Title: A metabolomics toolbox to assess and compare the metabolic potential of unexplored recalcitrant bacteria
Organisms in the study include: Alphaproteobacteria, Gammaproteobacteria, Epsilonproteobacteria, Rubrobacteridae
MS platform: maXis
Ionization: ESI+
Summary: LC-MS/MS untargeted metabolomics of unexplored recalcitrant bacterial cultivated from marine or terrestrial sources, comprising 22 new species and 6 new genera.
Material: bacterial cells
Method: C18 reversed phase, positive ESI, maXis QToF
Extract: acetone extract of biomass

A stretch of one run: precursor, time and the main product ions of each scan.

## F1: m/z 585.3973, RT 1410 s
585.398/100.0  516.478/0.8  227.201/0.7

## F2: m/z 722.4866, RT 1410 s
722.486/100.0  720.970/0.9  720.468/1.0  585.895/1.2  585.398/1.6
309.280/1.5  307.263/1.4  226.951/1.0  90.977/0.9

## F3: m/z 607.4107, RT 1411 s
607.410/100.0  605.423/1.1  605.381/0.9  575.375/0.6  309.279/0.6
227.201/1.5

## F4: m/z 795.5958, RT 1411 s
795.595/100.0  226.952/1.1

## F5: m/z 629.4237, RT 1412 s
629.424/100.0  561.451/1.0  309.279/1.1  227.201/1.1

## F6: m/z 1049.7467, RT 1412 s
1049.747/100.0  1047.733/1.8  770.508/1.4  769.510/2.8

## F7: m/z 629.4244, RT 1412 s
629.424/100.0  598.403/0.5  561.447/0.6  309.280/1.3  227.202/2.1

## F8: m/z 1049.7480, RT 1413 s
1049.747/100.0  1047.727/0.9  770.510/1.4  769.507/3.0

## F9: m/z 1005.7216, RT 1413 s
1005.720/100.0  1003.701/0.8  797.499/0.6  725.478/1.1  226.953/0.6

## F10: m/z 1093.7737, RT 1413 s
1093.772/100.0  885.550/1.2  814.540/3.0  813.532/5.6

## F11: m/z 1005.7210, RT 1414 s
1005.722/100.0  1003.704/0.6  725.483/0.8  226.952/0.5

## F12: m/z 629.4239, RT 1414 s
629.424/100.0  309.280/1.0  227.200/1.8

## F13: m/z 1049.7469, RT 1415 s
1049.746/100.0  841.529/0.9  770.510/1.1  769.508/3.0

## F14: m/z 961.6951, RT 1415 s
961.695/100.0  959.679/0.6  681.453/0.6

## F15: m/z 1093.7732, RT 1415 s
1093.772/100.0  885.557/1.7  815.537/1.2  814.535/2.9  813.534/5.7
533.293/1.2

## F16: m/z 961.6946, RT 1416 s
961.694/100.0  959.681/0.7  681.455/0.7  629.422/0.5

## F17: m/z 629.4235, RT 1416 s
629.424/100.0  627.513/0.7  309.279/0.8  227.201/2.0

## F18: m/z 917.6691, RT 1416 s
917.668/100.0

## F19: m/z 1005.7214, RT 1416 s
1005.720/100.0  725.482/0.8

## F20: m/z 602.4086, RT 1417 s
602.407/100.0  601.447/1.0

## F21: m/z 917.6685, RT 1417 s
917.668/100.0

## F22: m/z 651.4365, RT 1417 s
651.437/100.0  649.451/1.7  579.861/0.7  571.863/0.6  571.365/0.8
309.280/1.7  227.200/1.7

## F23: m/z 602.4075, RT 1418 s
602.408/100.0

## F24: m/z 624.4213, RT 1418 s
624.421/100.0  227.201/0.8

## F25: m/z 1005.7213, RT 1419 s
1005.721/100.0  795.489/0.6  727.495/0.6  723.462/0.6

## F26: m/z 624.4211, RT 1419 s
624.421/100.0  623.415/1.0

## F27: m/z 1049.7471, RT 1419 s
1049.747/100.0  839.513/0.6  772.522/0.5  771.521/1.5  768.495/0.8
767.489/1.7

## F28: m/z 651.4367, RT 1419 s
651.437/100.0  649.451/2.1  571.866/0.9  571.366/1.3  309.278/0.8
227.200/1.5

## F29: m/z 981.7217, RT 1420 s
981.720/100.0  979.704/38.7

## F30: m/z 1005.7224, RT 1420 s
1005.721/100.0  727.496/0.5  723.466/0.5
